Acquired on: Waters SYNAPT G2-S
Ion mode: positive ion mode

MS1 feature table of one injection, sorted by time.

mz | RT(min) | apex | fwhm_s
566.389 | 11.59 | 5.6e2 | 36
844.684 | 11.59 | 5.6e2 | 19
823.754 | 11.59 | 5.4e2 | 11
505.180 | 11.59 | 5.3e2 | 7
873.715 | 11.59 | 4.6e2 | 7
827.646 | 11.59 | 4.4e2 | 16
839.653 | 11.59 | 3.9e2 | 11
815.707 | 11.59 | 3.8e2 | 17
744.540 | 11.59 | 3.7e2 | 6
883.713 | 11.59 | 3.6e2 | 11
923.745 | 11.59 | 3.4e2 | 46
851.787 | 11.59 | 3.4e2 | 50
312.362 | 11.59 | 3.3e2 | 33
537.487 | 11.59 | 3.2e2 | 32
811.761 | 11.59 | 3.1e2 | 11
843.739 | 11.59 | 3.1e2 | 18
672.536 | 11.59 | 3.0e2 | 6
788.629 | 11.59 | 2.9e2 | 17
365.135 | 11.61 | 4.3e2 | 27
199.180 | 11.61 | 3.2e2 | 52
489.286 | 11.62 | 7.2e2 | 6
258.279 | 11.62 | 6.2e2 | 37
919.710 | 11.62 | 4.7e2 | 15
855.684 | 11.62 | 4.2e2 | 37
327.253 | 11.64 | 5.3e3 | 5
719.532 | 11.64 | 4.1e2 | 8
1019.773 | 11.66 | 6.4e3 | 4
1035.747 | 11.66 | 3.6e3 | 4
1038.760 | 11.66 | 4.9e2 | 5
694.543 | 11.66 | 4.6e2 | 23
789.642 | 11.66 | 3.6e2 | 17
173.078 | 11.66 | 3.4e2 | 60
351.016 | 11.67 | 5.1e2 | 5
790.584 | 11.67 | 4.2e2 | 11
900.799 | 11.67 | 3.5e2 | 57
866.685 | 11.67 | 3.0e2 | 17
638.553 | 11.67 | 3.0e2 | 8
512.378 | 11.69 | 4.6e2 | 21
601.434 | 11.69 | 4.4e2 | 48
747.552 | 11.71 | 5.7e2 | 19
816.587 | 11.71 | 3.8e2 | 23
874.786 | 11.71 | 3.2e2 | 33
839.709 | 11.71 | 3.0e2 | 24
782.596 | 11.73 | 5.7e2 | 30
902.815 | 11.73 | 4.2e2 | 108
598.626 | 11.73 | 3.6e2 | 12
952.726 | 11.73 | 3.6e2 | 50
857.685 | 11.73 | 3.4e2 | 7
914.676 | 11.73 | 3.2e2 | 27
430.972 | 11.73 | 2.9e2 | 22
722.549 | 11.74 | 1.4e3 | 12
845.706 | 11.74 | 5.4e2 | 5
846.693 | 11.74 | 5.3e2 | 14
638.483 | 11.74 | 4.9e2 | 59
719.518 | 11.74 | 4.3e2 | 36
891.668 | 11.74 | 4.0e2 | 11
867.691 | 11.74 | 3.8e2 | 37
468.387 | 11.74 | 3.1e2 | 17
550.343 | 11.76 | 5.0e2 | 13
199.181 | 11.76 | 3.8e2 | 66
614.484 | 11.76 | 3.8e2 | 36
462.290 | 11.78 | 5.6e2 | 23
271.059 | 11.78 | 4.8e2 | 31
833.239 | 11.78 | 4.7e2 | 41
430.388 | 11.78 | 4.3e2 | 40
731.580 | 11.78 | 4.1e2 | 37
950.716 | 11.78 | 3.8e2 | 15
892.674 | 11.78 | 3.7e2 | 14
728.601 | 11.78 | 3.6e2 | 23
654.601 | 11.78 | 3.4e2 | 6
878.810 | 11.78 | 3.3e2 | 20
871.707 | 11.79 | 4.2e2 | 7
843.672 | 11.81 | 6.6e2 | 13
733.523 | 11.81 | 5.3e2 | 12
801.631 | 11.81 | 3.0e2 | 42
845.693 | 11.83 | 8.8e2 | 9
801.693 | 11.83 | 4.3e2 | 9
577.436 | 11.83 | 3.8e2 | 12
770.558 | 11.83 | 3.5e2 | 28
539.381 | 11.83 | 3.4e2 | 10
815.666 | 11.83 | 3.0e2 | 11
831.678 | 11.86 | 1.0e3 | 17
810.753 | 11.86 | 1.0e3 | 8
549.408 | 11.86 | 9.1e2 | 8
808.737 | 11.86 | 8.9e2 | 5
822.753 | 11.86 | 8.1e2 | 33
906.685 | 11.86 | 7.8e2 | 11
796.730 | 11.86 | 7.7e2 | 7
843.694 | 11.86 | 5.6e2 | 30
877.806 | 11.86 | 4.6e2 | 10
489.292 | 11.86 | 4.5e2 | 11
834.240 | 11.86 | 4.4e2 | 32
842.672 | 11.86 | 4.2e2 | 23
853.726 | 11.86 | 4.1e2 | 6
621.366 | 11.86 | 4.1e2 | 22
283.263 | 11.86 | 4.0e2 | 40
837.773 | 11.86 | 3.9e2 | 9
720.521 | 11.86 | 3.7e2 | 12
337.104 | 11.86 | 3.5e2 | 22
858.700 | 11.86 | 3.4e2 | 28
